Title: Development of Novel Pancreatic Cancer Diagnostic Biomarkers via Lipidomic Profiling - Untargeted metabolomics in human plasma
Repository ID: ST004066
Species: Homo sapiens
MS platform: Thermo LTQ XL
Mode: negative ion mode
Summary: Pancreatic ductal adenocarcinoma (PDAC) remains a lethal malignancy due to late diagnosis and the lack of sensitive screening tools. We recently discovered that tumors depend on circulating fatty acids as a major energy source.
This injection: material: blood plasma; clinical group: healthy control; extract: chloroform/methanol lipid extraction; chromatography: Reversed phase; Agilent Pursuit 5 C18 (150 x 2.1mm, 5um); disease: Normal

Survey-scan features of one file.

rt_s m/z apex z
451 698.509 4.4e4 -
451 343.993 3.7e4 -
451 139.007 2.1e4 -
452 581.523 4.8e4 -
452 157.011 4.4e4 -
454 102.976 1.9e4 -
454 172.966 1.7e4 -
455 218.971 2.3e4 -
455 786.561 2.2e4 -
456 812.576 3.2e4 1
456 158.978 9.2e3 -
458 816.572 1.1e4 -
460 775.592 5.2e4 1
460 838.593 1.3e4 -
464 778.556 2.2e4 1
464 250.144 1.0e4 -
464 878.587 2.2e4 1
470 804.572 9.8e4 1
480 854.587 6.2e4 1
483 172.966 8.1e3 -
485 115.164 8.0e3 -
491 830.586 9.7e4 1
491 102.976 2.5e4 -
491 91.004 1.1e4 -
497 774.539 1.3e4 -
497 898.574 9.8e3 -
499 172.966 1.3e4 -
501 157.011 1.5e4 -
502 248.959 8.2e4 -
502 316.946 2.7e4 -
505 113.989 9.8e3 -
507 750.541 5.6e4 1
511 250.144 9.2e3 -
514 856.603 4.8e4 1
522 180.972 1.3e5 -
522 726.541 2.5e4 -
522 157.011 1.9e4 -
523 248.959 1.4e5 -
523 384.934 2.1e4 -
523 174.955 1.2e4 -
526 316.946 6.4e4 -
526 102.957 2.2e4 -
526 238.931 1.2e4 -
528 840.607 1.3e4 -
534 803.624 5.9e4 1
537 829.640 2.5e4 -
539 806.588 1.2e4 -
543 832.602 4.9e4 1
546 110.984 5.0e4 -
547 830.643 1.3e4 -
548 250.144 8.6e3 -
551 855.655 4.3e4 1
556 638.570 9.8e3 -
569 249.962 1.2e4 -
572 112.985 7.6e5 1
572 238.931 3.3e4 -
572 157.011 3.2e4 -
572 162.982 2.9e4 -
572 690.601 2.3e4 -
572 343.993 2.3e4 -
572 129.975 2.2e4 -
572 218.971 2.1e4 -
578 817.640 1.4e4 -
583 843.655 1.2e4 -
596 843.655 1.8e4 -
605 249.963 1.3e4 -
608 306.918 2.3e4 -
608 452.921 2.0e4 -
609 384.933 5.8e4 -
610 248.959 2.8e5 -
610 180.972 2.0e5 -
610 316.946 1.4e5 -
610 242.943 1.3e4 -
611 102.957 4.4e4 -
611 104.954 1.6e4 -
612 170.944 1.4e4 -
614 174.955 2.4e4 -
620 218.971 1.7e4 -
623 831.654 4.5e4 1
624 118.992 1.3e4 -
627 857.670 6.4e4 1
629 110.984 3.8e4 -
629 172.966 1.1e4 -
629 139.007 9.9e3 -
656 666.601 3.0e4 -
657 692.616 3.4e4 -
657 170.944 1.7e4 -
667 104.954 1.5e4 -
676 692.616 1.4e4 -
686 157.011 2.9e4 -
686 218.971 2.3e4 -
686 110.984 2.2e4 -
689 845.670 2.9e4 1
714 680.615 1.5e4 -
715 104.954 1.7e4 -
723 384.933 9.1e4 -
723 306.917 3.6e4 -
723 242.943 2.1e4 -
723 170.944 2.0e4 -
723 249.963 1.7e4 -
